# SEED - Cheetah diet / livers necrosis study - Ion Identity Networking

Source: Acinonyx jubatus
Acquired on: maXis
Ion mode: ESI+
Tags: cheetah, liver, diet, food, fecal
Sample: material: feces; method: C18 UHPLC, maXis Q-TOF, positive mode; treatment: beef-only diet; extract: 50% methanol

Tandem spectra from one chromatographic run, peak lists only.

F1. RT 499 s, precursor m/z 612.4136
mz	RelativeIntensity
612.4158	100
531.2217	6
447.2926	6
104.8586	4
99.0819	4

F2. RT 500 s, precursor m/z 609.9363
mz	RelativeIntensity
447.2896	100
117.0912	64
505.3374	42

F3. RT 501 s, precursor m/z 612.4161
mz	RelativeIntensity
612.4159	100
389.2512	9
283.2691	6
175.1330	6
531.2161	5
447.2984	4
563.3784	3

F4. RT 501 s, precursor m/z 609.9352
mz	RelativeIntensity
564.3749	100

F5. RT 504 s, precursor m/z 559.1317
mz	RelativeIntensity
559.1311	100
357.0690	19
225.0583	12
301.0603	8
223.0627	7
224.0647	7
358.0659	6
287.0080	5
355.0685	5
300.0627	4
283.0460	4
356.0665	4
302.0615	4
207.0342	3
299.0742	3
227.0399	3
282.0522	3
373.0935	3
281.0502	3
286.0112	3
359.0660	3
268.9933	3
285.0108	2
267.9976	2
372.1079	2

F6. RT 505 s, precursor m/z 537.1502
mz	RelativeIntensity
355.0703	100
285.0101	74
223.0644	67
356.0695	43
266.9984	41
299.0600	35
73.0480	33
281.0511	32
357.0696	28
225.0459	24
371.1003	24
286.0114	18
207.0338	13
363.1655	13
256.2645	12
268.9968	12
497.2824	12
226.0430	11
359.0226	10
282.0511	9
91.0590	7
307.1110	7
167.0539	7
208.0350	7
303.0198	7
227.0400	6
301.0623	6
267.9999	6

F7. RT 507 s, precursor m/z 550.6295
mz	RelativeIntensity
550.6305	100
355.0708	49
225.0430	35
223.0624	27
285.0109	25
299.0654	21
267.0004	20
281.0503	17
371.1017	8
207.0342	8
224.0619	6
300.0624	6
356.0785	6
297.0825	6
73.0478	5
355.0337	5
286.0044	4

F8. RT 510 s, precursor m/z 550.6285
mz	RelativeIntensity
550.6290	100
299.0644	13
223.0635	11
285.0132	9
356.0704	9
355.0661	9
266.9996	6
225.0431	6
115.9663	5
281.0511	5

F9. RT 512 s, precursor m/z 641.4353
mz	RelativeIntensity
641.4382	100
283.2663	8
389.2540	5
313.2014	4
391.2963	3
311.2917	3
563.3766	3

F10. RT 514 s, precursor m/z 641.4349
mz	RelativeIntensity
641.4355	100
638.6108	9
186.1280	7
117.0915	5
283.2665	5
311.2959	5
505.3394	4

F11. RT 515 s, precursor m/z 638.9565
mz	RelativeIntensity
311.2939	100
283.2643	87
389.2615	69
563.3801	55

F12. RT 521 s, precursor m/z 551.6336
mz	RelativeIntensity
551.6315	100
285.0090	29
355.0654	10
298.3464	10

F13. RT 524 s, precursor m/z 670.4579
mz	RelativeIntensity
670.4575	100
667.6425	6
312.3005	6
311.2988	5
505.3443	5
313.1967	5

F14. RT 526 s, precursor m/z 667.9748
mz	RelativeIntensity
311.2977	100
391.3052	51
284.8163	48
447.2959	45
389.2530	27

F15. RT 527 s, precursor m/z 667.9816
mz	RelativeIntensity
311.2954	100
121.0156	19
505.3593	18

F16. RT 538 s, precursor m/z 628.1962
mz	RelativeIntensity
355.0706	100
223.0648	56
299.0630	50
356.0704	35
285.0099	33
225.0445	25
371.1013	23
281.0525	21
359.0307	19
357.0666	17
267.0001	15
300.0642	14
224.0639	12
341.0175	11
429.0858	10
73.0480	9
372.1022	8
287.0083	8
149.0458	7
301.0596	7
286.0125	7
282.0543	7
373.0943	7
207.0316	6
360.0319	6
430.0903	6
226.0456	5
283.0466	4

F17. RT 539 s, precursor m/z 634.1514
mz	RelativeIntensity
634.1505	100
358.0689	11
357.0652	7
286.0090	5
301.0547	5
356.0717	4
359.0620	4
302.0662	4
287.0056	4
224.0647	3
285.0115	3
300.0621	3
225.0448	3
223.0662	3
288.0063	3
432.0824	3
268.9930	2
299.0639	2
355.0775	2
225.0663	2
282.0575	2
284.0529	2
227.0410	2
362.0248	2
226.0595	2

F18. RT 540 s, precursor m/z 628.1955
mz	RelativeIntensity
355.0704	100
223.0637	47
285.0113	40
299.0622	39
356.0702	27
281.0524	26
225.0444	25
359.0305	22
357.0677	18
371.0999	16
266.9995	15
300.0634	12
207.0333	11
429.0903	11
149.0459	11
341.0187	9
301.0623	9
73.0480	8
224.0654	8
625.0408	7
372.0993	6
373.0912	6
226.0450	6
286.0118	5
297.0824	5
361.0282	4
360.0302	4
282.0513	4

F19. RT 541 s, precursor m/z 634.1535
mz	RelativeIntensity
634.1506	100
358.0706	15
356.0714	10
359.0652	9
357.0647	9
225.0597	7
227.0387	6
286.0141	5
224.0649	5
283.2671	5
361.0222	5
209.0330	4
355.0681	4
300.0596	4
363.0299	4
362.0391	4

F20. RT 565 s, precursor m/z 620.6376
mz	RelativeIntensity
540.0070	100
477.9908	35
558.0178	34
393.9716	23
475.9957	21
455.9887	18
415.9740	13
413.9769	13
541.0087	11
331.9549	10
351.9596	8
289.9423	7
457.9839	6
353.9570	6
373.9645	5
478.9876	4
291.9362	4
290.9292	4
352.9472	4
269.9384	4
329.9583	4
125.9925	3
333.9516	3
391.9781	3
395.9673	3
559.0184	3

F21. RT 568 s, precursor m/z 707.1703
mz	RelativeIntensity
707.1687	100
357.0690	11
356.0741	9
301.0621	7
355.0693	7
361.0280	6
299.0637	6
285.0078	5
359.0280	4
373.1028	4
223.0648	4
431.0899	4
167.0583	3
430.0856	3
224.0667	3
341.0208	3
358.0703	3
371.1033	3
360.0277	3
225.0446	3
283.0493	3
227.0336	2
287.0094	2
432.0881	2
375.0796	2
362.0276	2
343.0180	2
447.1180	2

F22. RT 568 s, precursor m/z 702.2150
mz	RelativeIntensity
355.0704	100
223.0638	47
299.0628	44
359.0290	38
356.0710	34
371.1017	29
357.0690	24
429.0886	23
285.0102	22
341.0201	18
225.0442	17
281.0520	17
266.9980	13
300.0627	12
360.0327	11
297.0853	10
372.1029	9
149.0454	9
430.0911	9
167.0560	9
445.1171	8
361.0284	8
286.0114	7
224.0641	7
373.0978	7
73.0478	7
207.0346	7
343.0143	6

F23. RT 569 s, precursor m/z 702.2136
mz	RelativeIntensity
355.0703	100
223.0642	42
356.0718	37
299.0625	36
359.0296	34
285.0099	28
371.1039	24
357.0695	18
429.0873	18
149.0450	18
341.0189	16
266.9993	13
281.0527	13
300.0645	13
372.1035	12
360.0301	11
225.0463	11
282.0521	9
297.0820	9
224.0640	8
167.0560	8
286.0123	8
430.0879	8
361.0261	8
373.0921	7
342.0202	7
73.0470	6
268.9897	6

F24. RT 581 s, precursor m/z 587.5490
mz	RelativeIntensity
587.5491	100
558.0214	12

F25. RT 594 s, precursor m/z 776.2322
mz	RelativeIntensity
355.0703	100
359.0306	46
356.0702	44
371.1000	35
223.0645	35
299.0631	34
341.0167	31
429.0903	28
281.0518	25
357.0682	20
430.0879	18
266.9999	15
285.0077	14
149.0446	14
297.0820	14
445.1179	14
300.0671	12
167.0551	12
360.0313	11
342.0186	11
431.0876	11
73.0479	10
372.1029	10
373.0985	9
286.0128	9
225.0404	9
503.1087	9
207.0334	9

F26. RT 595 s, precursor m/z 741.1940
mz	RelativeIntensity
299.0618	100
359.0292	54
281.0526	49
149.0464	41
355.0715	30
415.0382	28
225.0428	27
239.0957	24
221.0841	21
167.0540	21
360.0312	21
300.0638	21
301.0610	19
147.0654	19
416.0375	17
429.0903	17
341.0177	15
282.0506	14
356.0695	11
344.9745	10
417.0352	10
342.0222	10
285.0106	9
222.0850	8
361.0275	7
430.0864	7
150.0456	7
207.0346	7

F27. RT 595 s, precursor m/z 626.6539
mz	RelativeIntensity
623.0333	100
624.0330	77
541.0103	19
478.9945	8
542.0107	8
559.0190	6
625.0344	6
477.9929	5
540.0093	5
622.0294	3
393.9761	3
394.9722	3

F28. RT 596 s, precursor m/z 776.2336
mz	RelativeIntensity
355.0712	100
299.0616	37
359.0285	37
356.0716	30
223.0648	27
371.1018	27
429.0882	22
285.0101	21
281.0509	19
357.0691	19
341.0193	16
430.0891	12
225.0441	12
266.9997	11
360.0323	11
300.0620	11
224.0652	9
149.0443	9
372.1014	9
361.0276	9
445.1225	8
373.0990	7
167.0563	7
286.0106	7
431.0877	7
415.0368	6
301.0599	6
73.0490	5

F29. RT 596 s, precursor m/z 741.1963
mz	RelativeIntensity
299.0621	100
281.0517	58
359.0308	38
167.0557	37
149.0454	37
415.0383	30
239.0957	29
225.0435	27
341.0191	26
300.0636	24
355.0712	21
221.0850	19
360.0278	17
344.9794	15
282.0518	14
147.0661	13
301.0605	13
207.0341	11
416.0406	10
285.0110	10
429.0868	9
361.0281	9
342.0164	9
150.0470	9
240.0949	8
356.0737	8
326.9645	8
283.0498	8

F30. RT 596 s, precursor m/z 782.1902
mz	RelativeIntensity
782.1905	100
357.0688	16
356.0716	12
355.0712	10
358.0659	8
431.0923	7
287.0123	6
299.0588	6
223.0624	6
301.0624	5
359.0270	5
360.0331	4
361.0325	4
373.1036	4
372.1002	4
343.0149	4
225.0543	4
288.0091	4
300.0761	4
297.0848	3
286.0133	3
432.0874	3
359.0649	3
371.0992	3
430.0898	3
285.0102	3
73.0478	3
374.0995	3

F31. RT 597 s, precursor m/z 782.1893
mz	RelativeIntensity
782.1896	100
373.0967	9
355.0699	8
356.0704	8
358.0712	8
299.0632	8
357.0697	8
302.0627	7
361.0289	7
287.0074	6
374.0974	5
223.0656	4
359.0276	4
343.0233	4
432.0826	3
285.0099	3
359.0613	3
224.0621	3
281.0486	3
149.0447	3
268.0013	3
301.0561	3
431.0966	3
300.0698	3
372.1007	2
225.0584	2
298.0771	2
286.8111	2

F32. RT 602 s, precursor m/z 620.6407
mz	RelativeIntensity
540.0067	100
477.9902	37
558.0171	32
455.9882	21
393.9708	21
475.9946	20
413.9787	16
415.9745	12
541.0070	12
331.9536	12
351.9611	7
289.9448	7
457.9846	6
353.9560	5
478.9901	5
373.9651	4
290.9287	4
333.9500	4
559.0185	4
395.9661	4
269.9382	4
287.9484	3
349.9633	3
352.9459	3

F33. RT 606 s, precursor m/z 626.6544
mz	RelativeIntensity
623.0314	100
624.0325	71
541.0093	15
625.0328	8
622.0282	7
542.0150	6
478.9890	6
394.9745	6
355.0685	4
413.9724	4
559.0172	4
540.0051	4
395.9680	4
456.9954	4
351.9583	4
457.9940	3
190.9018	3
479.9994	3

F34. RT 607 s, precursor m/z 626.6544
mz	RelativeIntensity
623.0337	100
624.0334	63
541.0075	14
625.0341	11
542.0112	9
478.9943	6
393.9775	5
622.0315	4
477.9928	4
559.0243	4
190.9036	3
414.9793	3
289.9449	3
476.9940	3
394.9716	3
416.9809	3

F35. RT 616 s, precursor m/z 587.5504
mz	RelativeIntensity
587.5455	100
558.0150	25
586.0476	16

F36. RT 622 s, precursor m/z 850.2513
mz	RelativeIntensity
355.0708	100
371.1017	37
356.0719	36
299.0614	31
359.0273	23
429.0887	23
357.0689	20
223.0639	17
285.0121	17
372.1028	16
281.0517	13
341.0188	13
297.0834	10
445.1224	10
430.0899	10
300.0619	8
360.0295	8
373.0865	8
431.0865	7
446.1189	5
415.0370	5
301.0619	5
266.9970	5
167.0559	5
225.0465	5
224.0634	4
149.0464	4
239.0970	4

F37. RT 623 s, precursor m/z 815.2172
mz	RelativeIntensity
355.0705	100
299.0627	54
356.0706	42
239.0954	40
221.0853	32
281.0537	23
415.0370	23
285.0107	22
149.0446	21
225.0427	21
357.0670	20
359.0314	17
167.0544	16
147.0679	16
266.9976	15
341.0200	15
300.0653	15
240.0965	14
344.9778	12
301.0566	10
282.0525	9
73.0475	8
226.0418	8
429.0876	8
207.0340	7
360.0328	6
400.9818	6
418.9908	6

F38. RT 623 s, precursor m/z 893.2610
mz	RelativeIntensity
355.0699	100
356.0692	39
359.0277	31
371.1012	29
299.0627	26
357.0682	20
429.0877	19
223.0627	15
281.0512	15
372.1034	15
341.0203	14
415.0363	13
285.0103	12
373.0901	12
431.0886	11
360.0278	11
239.0958	11
149.0447	9
430.0877	9
445.1225	9
221.0853	8
300.0637	8
416.0394	7
301.0591	7
167.0561	7
342.0199	6
361.0356	5
147.0678	5

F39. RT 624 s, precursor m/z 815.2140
mz	RelativeIntensity
355.0707	100
299.0624	37
239.0957	37
356.0686	35
281.0502	24
357.0674	22
221.0852	21
415.0378	19
167.0567	17
359.0282	17
285.0124	16
147.0663	16
225.0425	15
149.0471	10
300.0661	10
267.0006	10
344.9759	10
360.0318	9
73.0466	8
418.9954	8
286.0110	7
429.0910	7
358.0660	7
207.0356	6
282.0502	6
341.0213	6
301.0641	5
226.0462	5

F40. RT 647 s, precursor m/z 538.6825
mz	RelativeIntensity
282.2799	100
363.7892	29
318.7926	25
408.7809	24
281.2971	23
299.3077	22
283.2825	21
381.8023	18
355.0684	18
223.0636	16
426.7972	15
397.7913	12
453.7855	12
319.7962	12
299.0594	12
471.7924	12
225.0612	12
379.7870	9
336.8077	9
354.8164	8
356.0743	8
267.0012	7
409.7842	7
285.0098	7
300.0636	7
291.8050	6
364.1881	5

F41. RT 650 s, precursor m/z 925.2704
mz	RelativeIntensity
355.0695	100
371.1013	37
429.0905	34
356.0689	31
359.0289	28
922.0070	24
372.1018	20
373.0976	19
357.0686	19
223.0639	17
299.0627	16
341.0172	14
445.1218	13
281.0545	12
430.0901	11
297.0843	10
431.0899	10
300.0638	10
167.0563	9
266.9993	7
447.1151	6
285.0070	6
446.1244	6
301.0562	6
361.0284	5
415.0345	5
149.0454	5
225.0511	5

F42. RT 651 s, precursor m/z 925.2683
mz	RelativeIntensity
355.0704	100
429.0891	35
371.1012	33
359.0298	32
356.0711	30
299.0631	22
445.1204	19
357.0696	18
285.0114	17
223.0645	16
372.1038	16
430.0886	14
341.0179	14
281.0528	12
360.0296	11
922.0078	11
373.0964	9
361.0260	8
431.0827	8
297.0828	8
447.1212	8
266.9972	7
300.0596	6
239.0973	6
446.1207	4
358.0682	4
342.0200	4
225.0437	4

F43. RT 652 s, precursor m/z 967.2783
mz	RelativeIntensity
355.0695	100
429.0879	49
356.0708	39
371.0999	33
359.0297	32
430.0876	29
299.0612	29
149.0444	20
341.0182	18
357.0736	16
225.0444	14
281.0534	14
431.0884	13
445.1159	11
372.1035	11
360.0288	11
446.1198	8
167.0564	8
239.0957	8
373.1031	8
415.0314	8
361.0269	7
285.0107	7
223.0612	6
221.0817	6
300.0685	5
297.0826	5
432.0924	5

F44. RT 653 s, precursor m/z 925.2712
mz	RelativeIntensity
355.0691	100
371.1013	43
359.0285	37
429.0896	32
299.0624	31
356.0735	30
922.0073	27
357.0704	24
445.1187	21
372.1004	18
430.0915	17
373.0945	16
281.0509	12
285.0100	12
149.0456	12
223.0650	12
341.0146	12
358.0677	10
300.0630	9
360.0297	9
431.0815	9
266.9994	8
923.0133	8
224.0675	7
447.1208	6
225.0410	6
190.9008	6
342.0227	6

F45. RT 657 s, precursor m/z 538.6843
mz	RelativeIntensity
282.2798	100
318.7937	30
283.2842	29
408.7889	25
381.8013	24
453.7805	24
363.7927	23
281.2944	18
426.7972	17
299.0629	16
223.0668	15
299.3041	13
471.7906	12
489.8085	12
285.0098	11
225.0490	11
363.1675	11
355.0719	9
284.2920	8
354.8099	8
337.8113	8
115.9627	7
190.9012	7
336.8068	7
379.7841	6
280.8637	6
266.9922	6
351.1700	6

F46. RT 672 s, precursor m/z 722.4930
mz	RelativeIntensity
551.3306	100
607.3929	92
495.2686	90
663.4543	67
685.4344	66
552.3350	45
664.4570	39
608.3956	36
496.2712	35
686.4396	25
439.2047	16
609.3972	13
665.4683	10
553.3393	8
497.2684	6
440.2056	5

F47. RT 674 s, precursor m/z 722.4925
mz	RelativeIntensity
551.3296	100
495.2659	96
607.3922	94
663.4537	74
685.4366	72
552.3347	45
608.3937	40
496.2701	33
664.4584	30
686.4413	18
439.2054	17
609.4026	8
665.4586	7
553.3404	7
497.2743	5

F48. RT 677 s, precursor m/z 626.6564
mz	RelativeIntensity
623.0334	100
624.0358	76
541.0072	13
625.0333	10
622.0308	6
355.0721	5
542.0127	5
478.9909	5
356.0721	4
475.9931	4
559.0242	4
476.9938	4
477.9922	4
394.9766	3

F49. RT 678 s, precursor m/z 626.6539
mz	RelativeIntensity
623.0327	100
624.0317	75
541.0139	16
559.0275	9
223.0638	7
542.0131	6
622.0292	6
355.0683	6
625.0366	5
478.9939	5
394.9765	5
477.9844	5
540.0031	4
190.9046	4
477.0041	3
393.9735	3
456.9759	3

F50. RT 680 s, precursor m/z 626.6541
mz	RelativeIntensity
623.0312	100
624.0341	75
541.0084	23
355.0730	8
542.0007	7
223.0628	7
478.9955	7
625.0440	6
477.9970	5
559.0162	4
477.0013	4
351.9620	4
309.9525	3
539.9988	3
456.9920	3
414.9678	3
225.0437	3

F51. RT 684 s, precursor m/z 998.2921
mz	RelativeIntensity
355.0703	100
359.0301	40
371.1011	38
356.0728	36
429.0874	35
299.0637	29
445.1209	26
357.0680	21
281.0522	15
430.0910	14
223.0619	14
341.0255	14
372.1033	14
503.1047	11
167.0563	10
446.1185	10
373.0996	9
285.0107	8
358.0711	8
431.0883	8
447.1182	7
300.0672	7
286.0115	7
360.0246	6
415.0379	6
225.0450	6
282.0465	5
239.0979	5

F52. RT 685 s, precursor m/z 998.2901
mz	RelativeIntensity
355.0713	100
371.1005	52
429.0921	35
299.0628	28
356.0709	23
359.0303	20
357.0678	19
445.1230	16
360.0276	16
372.1019	15
285.0145	14
341.0187	12
281.0518	10
446.1219	10
430.0938	10
503.1113	10
297.0790	8
373.1026	8
301.0641	7
415.0396	7
223.0661	6
431.0754	5
342.0199	5
300.0703	5
266.9998	5
225.0459	5
240.1049	4
286.0125	4

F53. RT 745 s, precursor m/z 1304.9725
mz	RelativeIntensity
701.9606	100
703.9569	37
1304.9825	26
711.9562	15
683.9484	13
702.9543	12
713.9606	12
685.9521	6
705.9479	6
712.9603	5
704.9708	5
230.8943	4
701.8611	4
602.0447	4
622.0213	4
684.9427	3

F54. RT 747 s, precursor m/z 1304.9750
mz	RelativeIntensity
701.9628	100
703.9595	43
1304.9749	26
683.9517	26
702.9654	9
685.9561	9
711.9633	8
622.0257	7
704.9645	6
713.9479	4
230.8963	4
714.9514	3
248.8956	3
